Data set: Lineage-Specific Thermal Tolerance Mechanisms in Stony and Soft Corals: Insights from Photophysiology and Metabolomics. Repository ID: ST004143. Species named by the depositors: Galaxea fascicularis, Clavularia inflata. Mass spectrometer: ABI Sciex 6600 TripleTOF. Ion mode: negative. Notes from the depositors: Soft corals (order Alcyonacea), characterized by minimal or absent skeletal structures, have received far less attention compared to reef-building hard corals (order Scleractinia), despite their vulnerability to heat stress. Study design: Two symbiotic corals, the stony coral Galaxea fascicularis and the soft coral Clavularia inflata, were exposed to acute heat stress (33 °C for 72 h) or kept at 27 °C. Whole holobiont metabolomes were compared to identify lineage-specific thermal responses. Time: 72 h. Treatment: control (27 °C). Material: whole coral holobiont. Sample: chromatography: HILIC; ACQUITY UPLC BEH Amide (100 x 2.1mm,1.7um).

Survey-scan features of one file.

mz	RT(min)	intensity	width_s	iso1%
581.298	2.56	1.9e6	7	46
812.243	2.56	1.7e6	4	66
185.011	2.56	1.6e6	13	-
655.334	2.56	1.6e6	10	36
246.008	2.56	1.3e6	31	-
561.489	2.56	1.2e6	5	-
585.489	2.56	1.0e6	5	-
839.495	2.56	9.5e5	5	-
1013.544	2.56	8.7e5	3	-
636.225	2.56	6.3e5	3	-
523.474	2.57	7.9e6	5	41
171.103	2.57	5.2e6	7	-
283.264	2.57	3.8e6	9	21
399.141	2.57	3.7e6	14	22
129.056	2.57	2.8e6	11	-
257.114	2.57	2.2e6	6	-
221.104	2.57	1.8e6	7	-
168.015	2.57	1.6e6	11	-
174.993	2.57	1.5e6	9	-
681.349	2.57	1.3e6	13	-
505.427	2.57	1.2e6	4	-
557.458	2.57	1.1e6	6	-
509.458	2.58	1.3e7	4	33
483.274	2.58	9.1e6	3	21
166.051	2.58	8.7e6	3	-
209.057	2.58	8.4e6	4	-
80.917	2.58	5.4e6	3	-
303.233	2.58	5.0e6	3	-
182.050	2.58	4.8e6	4	-
255.233	2.58	4.8e6	28	-
78.919	2.58	4.7e6	3	-
486.250	2.58	4.6e6	3	-
507.442	2.58	4.0e6	5	37
607.184	2.58	3.9e6	7	58
403.262	2.58	3.3e6	5	-
156.067	2.58	3.2e6	3	-
225.055	2.58	2.9e6	4	-
165.067	2.58	2.9e6	3	-
167.036	2.58	2.8e6	18	-
465.299	2.58	2.6e6	12	-
798.528	2.58	2.5e6	11	48
330.083	2.58	2.5e6	5	-
124.040	2.58	2.5e6	3	-
223.073	2.58	1.8e6	4	-
312.073	2.58	1.7e6	5	-
650.190	2.58	1.6e6	7	56
1009.589	2.58	1.6e6	4	59
166.015	2.58	1.5e6	3	-
124.004	2.58	1.5e6	4	-
277.217	2.58	1.5e6	11	-
138.020	2.58	1.1e6	7	-
671.329	2.58	1.1e6	8	-
238.073	2.58	1.0e6	9	-
126.020	2.58	1.0e6	8	-
279.233	2.58	1.0e6	20	-
149.036	2.58	9.9e5	9	-
155.083	2.58	9.9e5	4	-
153.031	2.58	7.2e5	5	-
136.023	2.58	7.0e5	11	-
127.113	2.58	6.4e5	4	-
405.278	2.59	1.3e7	3	-
535.304	2.59	1.1e7	3	28
194.049	2.59	8.2e6	4	-
495.442	2.59	6.9e6	5	40
237.055	2.59	5.4e6	4	-
242.070	2.59	3.6e6	5	-
493.426	2.59	3.4e6	5	33
128.072	2.59	2.5e6	5	-
415.146	2.59	2.5e6	13	-
479.411	2.59	1.6e6	4	-
467.411	2.59	1.4e6	7	-
245.043	2.59	1.4e6	3	-
186.008	2.59	1.4e6	11	-
281.078	2.59	1.2e6	7	-
359.015	2.59	8.7e5	7	-
531.168	2.59	8.4e5	7	-
95.952	2.59	7.5e5	3	-
141.031	2.59	7.5e5	3	-
159.043	2.59	6.3e5	9	-
96.960	2.61	6.7e6	5	-
983.574	2.61	3.3e6	4	58
987.602	2.61	1.1e6	3	-
169.087	2.61	1.0e6	9	-
583.316	2.61	9.6e5	4	-
699.360	2.62	7.9e6	14	39
481.427	2.62	7.0e6	3	33
507.320	2.62	3.5e6	4	-
1017.578	2.62	3.4e6	13	64
596.428	2.62	2.4e6	3	-
459.110	2.62	1.8e6	3	-
364.078	2.62	1.2e6	3	-
220.023	2.62	6.9e5	3	-
1019.548	2.63	9.1e6	3	78
230.026	2.63	8.0e6	5	-
457.113	2.63	5.8e6	3	-
192.959	2.63	3.9e6	6	-
232.023	2.63	3.2e6	5	-
1015.564	2.63	2.7e6	13	77
218.026	2.63	2.2e6	4	-
110.169	2.63	2.1e6	3	-
